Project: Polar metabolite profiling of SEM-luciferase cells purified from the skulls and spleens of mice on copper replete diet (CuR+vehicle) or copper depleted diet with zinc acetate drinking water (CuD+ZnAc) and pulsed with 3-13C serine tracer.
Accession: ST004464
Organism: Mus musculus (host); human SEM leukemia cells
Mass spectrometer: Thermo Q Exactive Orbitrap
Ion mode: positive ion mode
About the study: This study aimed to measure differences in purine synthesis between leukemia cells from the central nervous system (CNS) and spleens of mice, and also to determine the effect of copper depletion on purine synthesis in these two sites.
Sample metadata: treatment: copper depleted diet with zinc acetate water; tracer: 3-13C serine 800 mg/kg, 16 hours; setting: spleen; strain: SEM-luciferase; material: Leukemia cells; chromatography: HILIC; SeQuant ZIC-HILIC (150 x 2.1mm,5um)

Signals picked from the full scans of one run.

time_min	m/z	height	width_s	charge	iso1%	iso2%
4.70	560.012	3.4e5	19	-	-	-
4.70	452.903	3.2e5	14	-	-	-
4.70	448.951	3.0e5	26	-	-	-
4.70	135.101	1.6e5	16	-	-	-
4.71	231.093	3.8e5	34	-	-	-
4.71	451.911	3.2e5	31	-	-	-
4.71	388.235	3.0e5	26	-	-	-
4.71	228.228	1.6e5	123	-	-	-
4.71	181.096	1.2e5	11	-	-	-
4.71	502.213	9.6e4	9	-	-	-
4.73	118.092	8.1e5	17	-	-	-
4.73	118.052	7.9e5	13	-	-	-
4.73	283.166	2.1e5	45	-	-	-
4.73	381.152	1.6e5	47	-	-	-
4.73	227.136	1.5e5	31	-	-	-
4.73	102.091	1.1e5	10	-	-	-
4.73	98.096	1.0e5	11	-	-	-
4.75	235.161	5.0e5	14	-	-	-
4.77	200.175	2.8e5	11	-	-	-
4.77	177.142	2.4e5	21	-	-	-
4.77	203.061	1.8e5	38	-	-	-
4.77	192.049	9.6e4	15	-	-	-
4.79	140.068	3.6e5	18	-	-	-
4.79	477.921	3.4e5	22	-	-	-
4.79	192.138	2.7e5	53	-	-	-
4.79	466.878	2.6e5	29	-	-	-
4.79	118.096	2.3e5	28	-	-	-
4.79	119.085	2.0e5	7	-	-	-
4.79	246.063	1.7e5	21	-	-	-
4.79	337.315	1.4e5	20	-	-	-
4.79	571.427	1.2e5	23	-	-	-
4.79	121.093	1.0e5	10	-	-	-
4.81	118.120	6.8e5	8	-	-	-
4.81	256.169	1.8e5	53	-	-	-
4.81	445.152	1.1e5	29	-	-	-
4.83	239.144	7.1e5	67	-	-	-
4.83	118.094	4.4e5	11	-	-	-
4.83	273.246	1.7e5	37	-	-	-
4.83	157.133	1.6e5	55	-	-	-
4.83	95.060	1.4e5	50	-	-	-
4.85	846.877	3.1e5	25	-	-	-
4.85	831.430	2.2e5	40	-	-	-
4.85	130.061	2.2e5	38	-	-	-
4.85	133.079	1.6e5	25	-	-	-
4.85	435.913	1.5e5	7	-	-	-
4.85	91.713	1.2e5	10	-	-	-
4.85	384.291	1.1e5	9	-	-	-
4.85	796.553	1.1e5	11	-	-	-
4.85	164.055	8.9e4	6	-	-	-
4.87	256.257	1.5e5	10	-	-	-
4.87	332.317	1.5e5	52	-	-	-
4.87	156.080	1.3e5	14	-	-	-
4.87	116.107	1.0e5	7	-	-	-
4.89	112.086	5.7e5	16	-	-	-
4.89	136.086	2.9e5	10	-	-	-
4.89	156.065	2.3e5	25	-	-	-
4.89	424.341	1.8e5	57	-	-	-
4.89	200.127	1.4e5	44	-	-	-
4.89	377.307	1.3e5	37	-	-	-
4.91	366.281	1.9e5	23	-	-	-
4.91	461.181	1.7e5	28	-	-	-
4.91	445.310	1.7e5	41	-	-	-
4.91	242.207	1.6e5	33	-	-	-
4.91	118.122	1.6e5	9	-	-	-
4.91	275.062	1.4e5	9	-	-	-
4.91	858.402	1.3e5	8	-	-	-
4.91	275.080	1.2e5	8	-	-	-
4.92	159.091	4.4e5	18	-	-	-
4.92	144.080	4.4e5	20	-	-	-
4.92	708.453	3.2e5	134	-	-	-
4.92	132.080	1.9e5	17	-	-	-
4.92	215.128	1.9e5	20	-	-	-
4.92	119.085	1.8e5	47	-	-	-
4.92	356.263	1.7e5	30	-	-	-
4.92	170.059	1.7e5	16	-	-	-
4.92	198.103	1.6e5	17	-	-	-
4.92	151.057	1.5e5	8	-	-	-
4.92	483.379	1.2e5	8	-	-	-
4.92	328.146	1.1e5	23	-	-	-
4.92	295.142	1.0e5	21	-	-	-
4.94	146.059	7.2e5	21	-	-	-
4.94	158.067	7.1e5	23	-	-	-
4.94	127.072	3.5e5	16	-	-	-
4.94	157.071	1.6e5	18	-	-	-
4.94	85.076	1.5e5	7	-	-	-
4.94	261.061	1.4e5	80	-	-	-
4.94	234.144	1.4e5	51	-	-	-
4.94	238.085	1.3e5	12	-	-	-
4.94	571.994	1.1e5	25	-	-	-
4.94	258.162	1.1e5	10	-	-	-
4.96	104.052	9.2e5	21	-	-	-
4.96	155.068	7.5e5	21	-	-	-
4.96	109.063	7.0e5	20	-	-	-
4.96	101.071	6.6e5	6	-	-	-
4.96	237.192	6.2e5	75	1	17	-
4.96	73.076	6.1e5	5	-	-	-
4.96	97.076	5.9e5	9	-	-	-
4.96	98.071	3.6e5	11	-	-	-
4.96	131.081	3.4e5	32	-	-	-
4.96	166.107	1.7e5	22	-	-	-
4.96	441.921	1.4e5	18	-	-	-
4.96	172.066	1.4e5	21	-	-	-
4.96	200.183	1.3e5	82	-	-	-
4.96	244.148	1.2e5	65	-	-	-
4.96	736.510	1.1e5	29	-	-	-
4.98	708.481	1.7e5	47	-	-	-
4.98	221.118	1.3e5	12	-	-	-
4.98	151.057	1.3e5	12	-	-	-
4.98	155.075	1.2e5	12	-	-	-
4.98	439.357	1.2e5	21	-	-	-
4.98	814.599	1.1e5	10	-	-	-
4.98	864.415	9.2e4	13	-	-	-
5.00	118.051	1.7e5	14	-	-	-
5.00	229.150	1.3e5	20	-	-	-
5.00	190.070	1.2e5	16	-	-	-
5.00	314.169	1.1e5	7	-	-	-
5.00	199.143	1.1e5	13	-	-	-
5.00	333.286	1.0e5	22	-	-	-
5.02	118.065	4.8e5	22	-	-	-
5.02	140.044	2.1e5	22	-	-	-
5.02	86.060	1.5e5	51	-	-	-
5.02	166.053	1.4e5	22	-	-	-
5.02	270.308	1.2e5	7	-	-	-
5.02	496.909	1.2e5	20	-	-	-
5.02	548.979	9.4e4	8	-	-	-
5.02	149.059	8.7e4	18	-	-	-
5.04	283.069	1.2e5	13	-	-	-
5.04	537.158	1.1e5	15	-	-	-
5.04	131.085	1.0e5	20	-	-	-
5.04	210.183	9.1e4	12	-	-	-
5.04	271.087	8.8e4	13	-	-	-
5.06	120.101	2.0e5	10	-	-	-
5.06	256.221	1.2e5	58	-	-	-
5.06	236.145	9.6e4	15	-	-	-
5.06	733.523	8.9e4	10	-	-	-
5.06	152.047	8.2e4	16	-	-	-
5.08	215.136	1.3e5	13	-	-	-
5.08	384.291	1.0e5	28	-	-	-
5.08	213.097	1.0e5	21	-	-	-
5.08	145.169	9.1e4	12	-	-	-
5.08	214.142	8.2e4	7	-	-	-
5.08	173.201	7.8e4	7	-	-	-
5.10	157.169	5.4e5	36	-	-	-
5.10	204.131	2.4e5	33	-	-	-
5.10	483.379	1.3e5	14	-	-	-
5.10	121.084	1.1e5	10	-	-	-
5.12	575.970	1.0e5	7	-	-	-
5.14	138.054	3.3e5	32	-	-	-
5.14	238.195	1.1e5	17	-	-	-
5.17	89.997	1.2e5	15	-	-	-
5.17	911.982	9.1e4	14	-	-	-
5.19	119.038	1.8e5	15	-	-	-
5.19	121.062	1.1e5	6	-	-	-
5.21	516.004	8.9e5	30	1	20	-
5.21	306.087	2.7e5	17	-	-	-
5.21	813.944	1.2e5	10	-	-	-
5.21	199.143	1.0e5	7	-	-	-
5.21	89.995	9.4e4	13	-	-	-
5.23	751.378	9.3e4	25	-	-	-
5.25	120.069	1.5e5	42	-	-	-
5.25	216.084	9.7e4	24	-	-	-
5.25	184.132	8.7e4	6	-	-	-
5.25	144.174	8.0e4	22	-	-	-
5.25	123.080	7.2e4	7	-	-	-
5.27	72.044	4.7e5	39	-	-	-
5.27	112.050	3.3e5	30	-	-	-
5.29	223.097	2.0e5	70	-	-	-
5.29	244.087	1.6e5	24	-	-	-
5.29	747.538	1.3e5	9	-	-	-
5.29	285.196	1.1e5	16	-	-	-
5.29	443.309	8.9e4	12	-	-	-
5.31	84.044	6.6e5	46	-	-	-
5.31	90.055	4.2e5	38	-	-	-
5.31	120.070	1.8e5	31	-	-	-
5.33	130.164	1.8e5	15	-	-	-
5.33	130.154	1.5e5	13	-	-	-
5.33	85.028	1.1e5	23	-	-	-
5.33	213.158	1.0e5	20	-	-	-
5.33	187.180	9.0e4	12	-	-	-
5.35	119.081	5.6e5	32	-	-	-
5.35	138.076	3.5e5	30	-	-	-
5.35	224.110	1.6e5	20	-	-	-
5.35	528.369	1.4e5	17	-	-	-
5.35	792.573	1.3e5	23	-	-	-
5.35	121.062	1.0e5	16	-	-	-
5.35	131.085	9.7e4	10	-	-	-
5.35	126.054	9.3e4	25	-	-	-
5.35	131.156	8.9e4	10	-	-	-
5.37	143.081	8.1e5	29	-	-	-
5.37	134.081	1.4e5	20	-	-	-
5.37	408.091	1.1e5	29	-	-	-
5.37	350.141	1.0e5	24	-	-	-
5.37	709.458	1.0e5	50	-	-	-
5.37	356.263	9.4e4	8	-	-	-
5.37	103.052	9.4e4	15	-	-	-
5.37	198.123	9.2e4	10	-	-	-
5.37	144.138	8.9e4	45	-	-	-
5.37	338.143	8.9e4	18	-	-	-
5.39	294.072	9.3e5	5	-	-	-
5.39	276.062	7.9e5	8	-	-	-
5.39	410.051	6.8e5	13	-	-	-
5.39	201.086	6.6e5	5	-	-	-
5.39	73.076	3.4e5	9	-	-	-
5.39	396.177	2.7e5	174	-	-	-
5.39	249.102	2.7e5	10	-	-	-
5.39	159.076	2.7e5	20	-	-	-
5.39	97.076	2.5e5	7	-	-	-
5.39	158.117	2.0e5	28	-	-	-
5.39	320.065	1.3e5	23	-	-	-
5.39	171.076	1.2e5	25	-	-	-
5.39	183.076	9.8e4	18	-	-	-
5.39	439.357	9.7e4	7	-	-	-
5.39	282.123	9.2e4	29	-	-	-
5.39	186.148	8.8e4	35	-	-	-
5.39	770.531	8.7e4	17	-	-	-
5.39	336.296	7.8e4	21	-	-	-
5.42	547.976	3.8e5	45	-	-	-
5.42	166.070	1.7e5	29	-	-	-
5.42	420.296	1.4e5	37	-	-	-
5.42	104.059	1.3e5	27	-	-	-
5.42	275.066	1.1e5	42	-	-	-
5.42	451.911	1.1e5	22	-	-	-
5.42	149.070	1.0e5	28	-	-	-
5.42	745.560	1.0e5	14	-	-	-
5.42	262.157	9.4e4	16	-	-	-
5.42	233.910	9.2e4	20	-	-	-
5.42	222.109	8.7e4	17	-	-	-
5.44	148.096	8.7e5	23	-	-	-
5.44	275.080	7.4e5	8	-	-	-
5.44	141.065	3.7e5	22	-	-	-
5.44	240.046	3.1e5	9	-	-	-
5.44	112.087	2.4e5	9	-	-	-
5.44	258.053	2.0e5	19	-	-	-
5.44	156.028	1.6e5	39	-	-	-
5.44	115.050	1.5e5	65	-	-	-
5.44	146.081	9.8e4	6	-	-	-
5.44	190.107	8.9e4	25	-	-	-
5.44	393.271	7.7e4	13	-	-	-
5.46	202.070	1.3e5	23	-	-	-
5.48	129.102	5.1e5	22	-	-	-
5.48	210.111	1.0e5	24	-	-	-
5.48	142.086	9.3e4	7	-	-	-
5.48	234.072	9.1e4	10	-	-	-
5.48	333.286	8.3e4	22	-	-	-
5.50	262.084	1.2e5	31	-	-	-
5.50	116.143	1.1e5	38	-	-	-
5.50	196.096	1.1e5	43	-	-	-
5.50	216.193	9.4e4	28	-	-	-
5.50	831.431	7.8e4	12	-	-	-
5.52	104.070	6.4e5	22	-	-	-
5.52	383.074	5.3e5	24	-	-	-
5.52	210.059	3.0e5	23	-	-	-
5.52	366.048	2.3e5	23	-	-	-
5.52	146.044	2.0e5	30	-	-	-
5.52	215.064	1.9e5	29	-	-	-
5.52	283.069	8.4e4	10	-	-	-
5.52	228.119	8.4e4	17	-	-	-
5.54	398.955	8.9e4	44	-	-	-
5.54	210.183	7.6e4	7	-	-	-
5.56	332.047	6.4e5	34	-	-	-
5.56	214.069	1.1e5	20	-	-	-
5.56	752.375	1.1e5	49	-	-	-
5.56	421.313	7.9e4	13	-	-	-
5.56	381.152	7.9e4	9	-	-	-
5.62	131.085	9.1e4	23	-	-	-
5.62	356.151	8.8e4	25	-	-	-
5.62	278.078	8.6e4	9	-	-	-
5.64	168.076	1.1e5	50	-	-	-
5.64	445.310	9.4e4	31	-	-	-
5.64	227.172	7.4e4	16	-	-	-
5.66	388.029	5.8e5	19	-	-	-
5.66	182.190	5.1e5	45	-	-	-
5.66	428.059	3.8e5	22	-	-	-
5.66	348.040	2.6e5	19	-	-	-
5.66	444.018	2.1e5	10	-	-	-
5.66	583.072	1.8e5	10	-	-	-
5.66	384.058	1.5e5	10	-	-	-
5.66	118.122	1.4e5	31	-	-	-
5.66	211.179	1.4e5	50	-	-	-
5.66	459.949	1.3e5	49	-	-	-
5.66	386.144	1.3e5	30	-	-	-
5.66	290.231	1.3e5	74	-	-	-
5.66	326.994	1.0e5	49	-	-	-
5.66	527.401	9.6e4	49	-	-	-
5.66	146.081	9.6e4	7	-	-	-
5.66	267.188	9.1e4	25	-	-	-
5.66	153.065	8.9e4	8	-	-	-
5.66	476.277	8.3e4	23	-	-	-
5.66	200.127	7.4e4	20	-	-	-
5.68	134.117	2.9e5	19	-	-	-
5.68	119.016	2.3e5	42	-	-	-
5.68	126.127	1.5e5	14	-	-	-
5.68	152.056	1.5e5	37	-	-	-
5.68	137.065	1.2e5	73	-	-	-
5.68	188.127	1.0e5	50	-	-	-
5.68	156.101	9.7e4	36	-	-	-
5.68	102.091	8.8e4	17	-	-	-
5.68	751.378	7.9e4	12	-	-	-
5.69	347.056	8.6e5	8	-	-	-
5.69	185.164	2.6e5	20	-	-	-
5.69	369.035	2.5e5	8	-	-	-
5.69	316.050	1.3e5	19	-	-	-
5.69	191.066	1.2e5	22	-	-	-
5.69	163.132	1.0e5	52	-	-	-
5.69	736.510	9.4e4	27	-	-	-
5.71	285.048	8.4e4	10	-	-	-
5.73	319.050	1.1e5	15	-	-	-
5.73	840.539	8.1e4	9	-	-	-
5.75	146.117	6.0e5	12	-	-	-
5.75	282.110	1.4e5	14	-	-	-
5.75	366.281	8.7e4	24	-	-	-
5.77	118.082	1.7e5	13	-	-	-
5.77	846.877	1.3e5	15	-	-	-
5.77	545.996	1.1e5	10	-	-	-
5.77	215.136	1.1e5	53	-	-	-
5.77	439.357	1.0e5	31	-	-	-
5.77	287.243	7.0e4	14	-	-	-
5.79	77.091	7.3e5	25	-	-	-
5.79	466.878	2.6e5	13	-	-	-
5.79	118.081	2.5e5	20	-	-	-
5.79	244.074	2.0e5	72	-	-	-
5.79	451.911	1.6e5	15	-	-	-
5.79	118.091	8.7e4	16	-	-	-
5.79	766.501	8.4e4	22	-	-	-
5.79	173.164	8.2e4	9	-	-	-
5.79	187.180	7.9e4	24	-	-	-
5.79	96.080	7.7e4	13	-	-	-
5.79	630.015	7.3e4	14	-	-	-
5.79	459.390	7.1e4	12	-	-	-
5.81	852.860	2.8e5	31	1	47	-
5.81	429.264	1.7e5	19	-	-	-
5.81	123.096	1.4e5	24	-	-	-
5.81	473.236	9.3e4	27	-	-	-
5.83	242.218	1.8e5	17	-	-	-
5.83	858.869	1.4e5	22	-	-	-
5.83	543.981	1.1e5	7	-	-	-
5.87	128.143	3.2e5	20	-	-	-
5.87	73.084	1.2e5	23	-	-	-
5.87	116.106	1.0e5	10	-	-	-
5.87	830.876	9.0e4	16	-	-	-
5.89	165.050	8.3e5	25	1	13	14
5.89	118.122	3.3e5	8	-	-	-
5.89	354.027	3.2e5	23	-	-	-
5.89	839.886	1.4e5	29	-	-	-
5.89	377.307	1.2e5	31	-	-	-
5.89	305.130	8.7e4	14	-	-	-
5.91	349.071	7.1e5	9	-	-	-
5.91	228.084	4.6e5	6	-	-	-
5.91	328.146	3.0e5	13	-	-	-
5.91	333.102	2.4e5	12	-	-	-
5.91	183.061	1.8e5	25	-	-	-
5.91	206.075	1.7e5	23	-	-	-
5.91	500.342	1.7e5	8	-	-	-
5.91	305.145	1.3e5	35	-	-	-
5.91	764.543	1.1e5	7	-	-	-
5.91	432.255	1.0e5	12	-	-	-
5.93	118.082	1.5e5	5	-	-	-
5.93	513.053	1.5e5	34	-	-	-
5.93	854.858	9.2e4	17	-	-	-
5.95	347.042	1.7e5	16	-	-	-
5.95	407.130	1.4e5	7	-	-	-
5.95	234.072	1.3e5	27	-	-	-
5.96	289.080	6.2e5	12	-	-	-
5.96	366.986	6.1e5	15	-	-	-
5.96	397.103	2.7e5	12	-	-	-
5.96	176.127	2.4e5	18	-	-	-
5.96	363.110	2.1e5	12	-	-	-
5.96	592.247	2.0e5	12	-	-	-
5.98	413.098	8.5e5	14	1	15	-
5.98	284.124	4.9e5	14	-	-	-
5.98	542.926	3.7e5	16	-	-	-
5.98	355.050	1.6e5	12	-	-	-
5.98	388.968	1.5e5	12	-	-	-
5.98	636.274	1.3e5	8	-	-	-
5.98	259.108	1.1e5	6	-	-	-
5.98	203.137	9.0e4	15	-	-	-
6.00	275.102	3.6e5	14	-	-	-
6.00	273.064	3.6e5	14	-	-	-
6.00	118.122	3.3e5	14	-	-	-
6.00	261.137	2.5e5	15	-	-	-
6.00	159.076	1.8e5	14	-	-	-
6.00	325.051	1.3e5	10	-	-	-
6.00	402.175	1.2e5	12	-	-	-
6.02	116.074	6.3e5	22	-	-	-
6.02	312.153	2.3e5	13	-	-	-
6.02	258.101	2.2e5	13	-	-	-
6.02	122.088	1.2e5	8	-	-	-
6.02	267.100	1.2e5	9	-	-	-
6.02	247.123	1.1e5	8	-	-	-
6.02	199.143	1.0e5	40	-	-	-
6.04	116.037	2.0e5	8	-	-	-
6.04	404.097	1.5e5	14	-	-	-
6.04	358.154	1.1e5	9	-	-	-
6.04	176.037	1.0e5	9	-	-	-
6.06	116.076	3.1e5	18	-	-	-
6.06	636.007	1.5e5	8	-	-	-
6.06	784.928	1.3e5	10	-	-	-
6.06	160.180	9.4e4	28	-	-	-
6.08	116.066	8.0e5	22	-	-	-
6.08	217.115	4.2e5	13	-	-	-
